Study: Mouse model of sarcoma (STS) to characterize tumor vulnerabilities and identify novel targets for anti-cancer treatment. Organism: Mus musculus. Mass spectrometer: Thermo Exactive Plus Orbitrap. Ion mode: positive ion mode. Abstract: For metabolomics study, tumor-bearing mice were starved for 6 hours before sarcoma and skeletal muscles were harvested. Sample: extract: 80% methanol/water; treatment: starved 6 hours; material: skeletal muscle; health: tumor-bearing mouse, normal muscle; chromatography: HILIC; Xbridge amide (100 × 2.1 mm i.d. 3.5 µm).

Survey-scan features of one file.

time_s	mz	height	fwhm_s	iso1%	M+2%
155	371.336	3.3e5	15	25	-
155	371.347	3.1e5	13	23	-
155	193.131	3.0e5	24	-	-
155	375.214	2.9e5	23	24	-
155	71.084	2.8e5	8	-	-
155	114.893	2.7e5	10	-	-
155	446.054	2.3e5	23	-	-
155	717.061	2.1e5	19	-	-
155	102.063	1.9e5	13	-	-
155	709.073	1.7e5	19	-	-
155	371.277	1.5e5	11	28	-
155	185.115	1.3e5	23	-	-
155	170.072	1.3e5	43	-	-
155	98.919	1.3e5	10	-	-
155	354.286	1.1e5	24	-	-
155	388.368	8.8e4	12	-	-
155	457.278	8.4e4	24	-	-
155	442.059	8.0e4	19	-	-
155	418.379	7.6e4	15	-	-
155	371.240	7.5e4	6	-	-
155	285.204	7.4e4	24	-	-
155	389.057	6.2e4	20	-	-
155	450.047	6.1e4	19	-	-
155	215.126	6.0e4	23	-	-
155	395.048	5.8e4	19	-	-
155	712.069	5.7e4	19	-	-
155	334.253	5.5e4	15	-	-
155	391.352	5.2e4	12	-	-
155	221.020	5.1e4	8	-	-
155	129.048	4.8e4	9	-	-
155	469.228	4.6e4	6	-	-
155	553.059	4.5e4	7	-	-
155	495.063	4.4e4	15	-	-
155	371.381	4.3e4	9	-	-
155	279.094	4.1e4	24	-	-
155	388.376	3.8e4	7	-	-
155	563.440	3.8e4	8	-	-
155	551.062	3.7e4	7	-	-
155	437.302	3.6e4	8	-	-
155	399.346	3.4e4	7	-	-
155	473.318	3.0e4	8	-	-
155	197.165	2.8e4	6	-	-
155	459.388	2.6e4	5	-	-
155	343.210	2.5e4	13	-	-
155	304.743	2.4e4	5	-	-
155	306.741	2.1e4	7	-	-
156	449.266	1.5e5	10	26	-
156	454.369	1.0e5	9	35	-
156	129.050	5.5e4	12	-	-
156	444.405	5.2e4	14	-	-
156	533.370	2.5e4	10	-	-
157	445.971	2.1e5	17	60	-
157	414.215	1.1e5	25	-	-
157	320.295	8.5e4	9	-	-
157	473.251	5.4e4	23	-	-
157	203.082	3.0e4	5	-	-
158	766.559	4.4e5	5	41	-
158	191.082	2.4e5	6	-	-
158	146.981	2.1e5	11	-	-
158	130.065	1.9e5	24	-	-
158	429.241	1.6e5	22	-	-
158	667.951	1.6e5	13	94	-
158	128.071	1.2e5	9	-	-
158	792.575	1.0e5	6	-	-
158	749.533	9.1e4	4	47	-
158	568.458	9.0e4	6	-	-
158	121.966	8.3e4	10	-	-
158	174.079	7.2e4	11	-	-
158	105.954	6.4e4	8	-	-
158	351.100	6.0e4	11	-	-
158	458.322	5.6e4	7	-	-
158	352.358	4.7e4	12	-	-
158	640.895	4.7e4	9	-	-
158	498.464	4.5e4	7	-	-
158	423.251	3.4e4	5	-	-
159	165.114	1.5e5	4	-	-
159	603.535	1.2e5	8	57	-
159	166.098	1.0e5	5	-	-
159	158.118	5.7e4	5	-	-
159	816.573	2.7e4	7	-	-
161	137.071	5.5e5	5	-	-
161	446.327	5.5e5	5	-	-
161	205.170	4.6e5	4	-	-
161	145.097	4.5e5	5	-	-
161	85.027	3.9e5	4	-	-
161	314.218	3.7e5	5	-	-
161	253.165	3.7e5	5	-	-
161	472.342	3.7e5	4	-	-
161	300.290	3.3e5	5	-	-
161	97.040	3.2e5	5	-	-
161	203.122	3.2e5	5	-	-
161	215.139	3.1e5	5	-	-
161	650.439	3.1e5	6	-	-
161	103.087	3.0e5	5	-	-
161	226.180	3.0e5	5	-	-
161	474.358	2.8e5	4	-	-
161	194.118	2.8e5	5	-	-
161	224.077	2.7e5	6	-	-
161	207.061	2.7e5	4	-	-
161	175.087	2.4e5	11	-	-
161	85.026	2.2e5	4	-	-
161	554.288	2.2e5	5	40	-
161	96.044	2.1e5	7	-	-
161	108.056	1.9e5	5	-	-
161	328.233	1.7e5	8	-	-
161	268.186	1.7e5	4	-	-
161	760.585	1.7e5	7	48	-
161	106.084	1.6e5	5	-	-
161	106.588	1.6e5	4	-	-
161	620.392	1.6e5	5	-	-
161	476.374	1.5e5	5	-	-
161	758.570	1.5e5	6	70	-
161	122.060	1.5e5	7	-	-
161	626.522	1.4e5	5	-	-
161	111.055	1.4e5	5	-	-
161	372.260	1.4e5	4	-	-
161	100.084	1.3e5	5	-	-
161	187.144	1.3e5	7	-	-
161	651.534	1.2e5	6	-	-
161	230.140	1.2e5	6	-	-
161	782.570	1.2e5	5	47	-
161	678.470	1.2e5	4	-	-
161	134.064	1.2e5	6	-	-
161	813.685	1.1e5	12	54	-
161	128.107	1.1e5	5	-	-
161	480.406	1.1e5	4	-	-
161	221.092	9.5e4	5	-	-
161	636.387	9.3e4	9	-	-
161	125.071	8.8e4	5	-	-
161	86.060	8.6e4	7	-	-
161	270.191	8.6e4	5	-	-
161	564.366	8.4e4	5	-	-
161	196.097	7.8e4	4	-	-
161	660.424	7.7e4	4	-	-
161	786.600	7.5e4	7	-	-
161	135.003	7.3e4	13	-	-
161	91.054	7.3e4	15	-	-
161	784.583	7.0e4	7	-	-
161	653.550	6.9e4	4	-	-
161	524.336	6.7e4	4	-	-
161	886.549	6.2e4	4	-	-
161	768.537	5.8e4	5	-	-
161	622.371	5.2e4	7	-	-
161	786.529	4.6e4	5	-	-
161	189.058	4.5e4	12	-	-
161	664.457	3.5e4	35	-	-
162	351.244	4.9e5	5	74	-
162	80.050	4.7e5	6	-	-
162	788.544	4.3e5	6	43	-
162	72.045	4.0e5	5	-	-
162	85.028	3.6e5	6	-	-
162	203.139	3.1e5	6	-	-
162	445.636	3.0e5	15	12	-
162	493.364	3.0e5	6	31	-
162	790.560	2.9e5	7	47	-
162	887.566	2.8e5	6	68	-
162	812.543	2.8e5	6	45	-
162	808.512	2.7e5	6	43	-
162	622.408	2.6e5	5	-	-
162	594.377	2.4e5	7	44	-
162	788.617	2.2e5	7	48	-
162	625.520	1.9e5	6	-	-
162	217.155	1.9e5	6	-	-
162	599.504	1.9e5	5	35	-
162	79.041	1.8e5	5	-	-
162	420.311	1.8e5	5	-	-
162	284.207	1.7e5	6	-	-
162	212.150	1.2e5	6	-	-
162	676.418	1.2e5	5	-	-
162	530.288	1.2e5	5	-	-
162	427.265	1.1e5	9	-	-
162	240.181	1.1e5	5	-	-
162	876.561	1.0e5	5	-	-
162	608.392	9.4e4	7	-	-
162	440.337	9.2e4	6	-	-
162	834.528	9.1e4	6	-	-
162	606.377	7.2e4	6	-	-
162	522.339	6.7e4	6	-	-
162	885.546	6.4e4	7	-	-
162	636.423	6.3e4	5	-	-
162	601.517	5.9e4	5	-	-
162	162.055	4.9e4	6	-	-
162	859.533	3.0e4	5	-	-
163	133.086	3.1e5	8	-	-
163	217.105	2.0e5	7	-	-
163	384.311	1.6e5	6	-	-
163	623.349	1.1e5	6	-	-
163	421.180	1.0e5	5	-	-
163	597.335	8.4e4	7	-	-
163	189.040	6.3e4	9	-	-
164	580.361	3.1e5	9	37	-
164	261.131	2.6e5	8	-	-
164	305.158	2.1e5	6	-	-
164	286.180	1.6e5	11	20	-
164	177.112	1.5e5	8	-	-
164	572.372	1.5e5	8	41	-
164	650.403	6.6e4	7	-	-
164	321.131	4.2e4	5	-	-
165	570.356	5.1e5	7	39	-
165	327.202	2.7e5	7	-	-
165	526.314	2.3e5	9	28	-
165	134.081	1.3e5	7	-	-
165	506.361	1.3e5	6	-	-
165	392.279	9.7e4	5	-	-
165	382.295	9.0e4	5	-	-
165	198.043	8.2e4	8	-	-
165	240.072	7.8e4	8	-	-
165	523.332	6.5e4	5	-	-
165	697.366	5.7e4	7	-	-
165	269.096	5.3e4	7	-	-
165	438.321	4.9e4	5	-	-
165	393.285	4.8e4	8	-	-
165	391.054	4.8e4	6	-	-
165	524.299	4.5e4	6	-	-
165	97.076	4.5e4	5	-	-
165	522.284	4.0e4	5	-	-
165	450.048	3.5e4	5	-	-
165	578.345	3.5e4	8	-	-
165	456.149	3.5e4	5	-	-
165	120.081	2.7e4	7	-	-
165	210.061	2.2e4	5	-	-
167	151.097	5.3e5	8	8	-
167	176.038	3.6e5	12	-	-
167	79.021	2.2e5	9	-	-
167	432.280	2.0e5	8	28	-
167	189.124	9.9e4	7	-	-
167	168.123	9.5e4	7	-	-
167	242.087	7.7e4	9	-	-
167	621.304	7.2e4	8	-	-
167	116.071	7.0e4	11	-	-
167	119.090	6.6e4	7	-	-
167	100.112	6.2e4	9	-	-
167	130.086	5.9e4	9	-	-
167	133.097	5.4e4	5	-	-
167	461.411	4.8e4	7	-	-
167	600.403	4.6e4	5	-	-
167	285.047	4.5e4	7	-	-
167	152.047	4.3e4	6	-	-
167	74.060	4.0e4	9	-	-
167	182.048	3.7e4	9	-	-
167	140.002	3.7e4	9	-	-
167	234.134	2.5e4	6	-	-
168	343.296	3.2e5	6	-	-
168	221.121	2.5e5	9	-	-
168	358.296	2.1e5	6	-	-
168	121.040	2.0e5	9	-	-
168	139.050	1.7e5	8	-	-
168	148.043	1.1e5	11	-	-
168	202.108	1.0e5	12	-	-
168	337.275	7.8e4	8	-	-
168	490.329	7.0e4	7	-	-
168	339.289	6.1e4	7	-	-
168	106.032	5.5e4	7	-	-
168	118.069	4.6e4	15	-	-
168	240.232	4.4e4	6	-	-
168	209.165	4.3e4	5	-	-
168	243.171	4.2e4	9	-	-
168	566.346	4.1e4	8	-	-
168	84.044	4.1e4	12	-	-
168	184.097	3.9e4	11	-	-
168	175.108	3.4e4	7	-	-
168	211.039	3.1e4	6	-	-
168	173.079	2.9e4	33	-	-
168	115.957	2.9e4	7	-	-
168	150.027	2.2e4	5	-	-
169	530.325	1.7e5	6	-	-
169	476.307	1.5e5	7	-	-
169	542.324	1.4e5	7	-	-
169	173.129	8.7e4	11	-	-
169	185.129	7.8e4	7	-	-
169	548.276	7.4e4	5	-	-
169	98.975	7.1e4	9	-	-
169	456.406	6.5e4	7	-	-
169	190.053	6.3e4	8	-	-
169	603.293	5.0e4	6	-	-
169	242.100	4.2e4	7	-	-
169	329.006	3.9e4	9	-	-
169	302.124	3.6e4	5	-	-
170	528.310	3.0e5	6	37	-
170	278.248	1.9e5	9	26	-
170	583.324	1.7e5	8	37	-
170	361.274	1.5e5	8	-	-
170	364.191	1.3e5	8	-	-
170	98.984	1.1e5	23	-	-
170	356.280	1.0e5	7	-	-
170	601.336	9.7e4	6	-	-
170	488.313	9.2e4	5	-	-
170	233.150	7.8e4	7	-	-
170	576.403	6.5e4	6	-	-
170	341.306	5.6e4	7	-	-
171	462.298	3.5e5	7	-	-
171	548.373	3.5e5	7	33	-
171	550.388	3.1e5	7	26	-
171	366.263	2.4e5	7	-	-
171	97.306	1.8e5	5	-	-
171	250.094	1.4e5	7	-	-
171	125.000	1.3e5	17	-	-
171	192.160	1.1e5	11	-	-
171	494.362	7.0e4	6	-	-
175	546.356	5.2e5	13	-	-
175	127.050	2.7e5	14	-	-
176	478.295	5.0e5	5	-	-
176	74.096	2.1e5	10	-	-
179	389.181	4.9e5	17	-	-
179	97.557	1.7e5	14	-	-
179	107.048	1.6e5	10	-	-
179	107.046	7.6e4	9	-	-
180	129.070	1.1e5	8	-	-
180	71.064	1.1e5	12	-	-
181	73.082	1.7e5	12	-	-
183	258.149	4.7e5	12	-	-
183	834.566	4.1e5	16	48	-
183	388.976	3.4e5	15	-	-
183	70.063	3.2e5	5	-	-
183	223.112	2.6e5	6	-	-
183	91.053	9.2e4	10	-	-
184	70.064	1.5e5	12	-	-
185	505.305	3.6e5	29	-	-
187	468.306	5.1e5	6	-	-
188	828.554	2.9e5	18	71	-
188	468.343	2.9e5	7	-	-
188	107.049	6.2e4	8	-	-
189	136.039	2.8e5	10	-	-
189	412.307	2.2e5	6	-	-
189	155.154	1.6e5	6	-	-
189	126.022	1.4e5	26	-	-
189	120.066	7.0e4	5	-	-
191	135.003	2.3e5	8	-	-
191	391.285	1.3e5	247	-	-
191	176.038	1.2e5	10	-	-
191	354.285	8.8e4	3	-	-
192	375.213	1.5e5	5	-	-
192	182.048	1.2e5	19	-	-
192	245.186	1.1e5	10	-	-
192	74.071	1.1e5	6	-	-
192	221.163	7.6e4	6	-	-
192	329.005	7.2e4	243	-	-
193	192.160	5.2e5	13	12	-
193	483.648	1.7e5	14	-	-
193	440.316	1.6e5	6	-	-
193	580.434	8.7e4	9	-	-
193	200.092	7.8e4	10	-	-
194	295.166	5.0e4	8	-	-
194	247.043	4.8e4	41	-	-
195	121.072	2.7e5	5	-	-
195	540.365	1.8e5	8	-	-
195	453.342	1.7e5	8	-	-
195	363.237	9.7e4	9	-	-
195	606.450	7.7e4	6	-	-
195	214.038	6.9e4	13	-	-
195	812.521	5.6e4	19	-	-
195	88.022	4.9e4	45	-	-
195	102.055	2.8e4	40	-	-
196	778.538	3.8e5	27	-	-
196	642.437	3.7e5	25	-	-
196	139.050	2.4e5	6	-	-
196	220.127	1.3e5	6	-	-
196	113.035	1.1e5	10	-	-
196	258.074	1.1e5	9	-	-
196	724.967	8.3e4	10	117	-
196	86.060	6.2e4	6	-	-
196	183.044	3.9e4	9	-	-
196	89.394	3.7e4	3	-	-
196	878.570	3.3e4	5	-	-
196	81.033	2.3e4	6	-	-
197	386.290	3.5e5	11	25	-
197	437.411	8.3e4	24	-	-
197	249.051	6.7e4	14	-	-
197	233.073	5.4e4	12	-	-
197	99.044	2.3e4	6	-	-
199	119.035	3.8e4	11	-	-
199	259.153	2.8e4	17	-	-
200	273.048	5.8e4	7	-	-
200	302.233	3.7e4	11	-	-
200	508.377	2.7e4	8	-	-
200	215.043	2.6e4	7	-	-
200	168.113	2.6e4	8	-	-
200	136.076	2.1e4	29	-	-
201	121.072	3.8e5	10	-	-
201	779.542	2.2e5	25	-	-
201	762.507	2.0e5	26	-	-
201	312.217	1.9e5	12	19	-
201	854.569	1.9e5	28	-	-
201	675.544	1.6e5	25	43	12
201	643.440	1.6e5	23	-	-
201	625.410	7.7e4	19	47	-
201	826.536	6.4e4	22	-	-
201	180.102	3.8e4	12	-	-
201	530.235	3.8e4	17	-	-
201	141.004	3.5e4	11	-	-
201	263.143	3.4e4	13	-	-
201	401.344	3.1e4	28	-	-
201	813.525	3.0e4	20	-	-
201	183.186	2.8e4	13	-	-
201	159.008	2.6e4	12	-	-
201	283.150	2.5e4	48	-	-
201	174.113	2.4e4	7	-	-
202	169.028	5.1e4	13	-	-
202	393.298	4.2e4	11	-	-
202	409.272	3.9e4	36	-	-
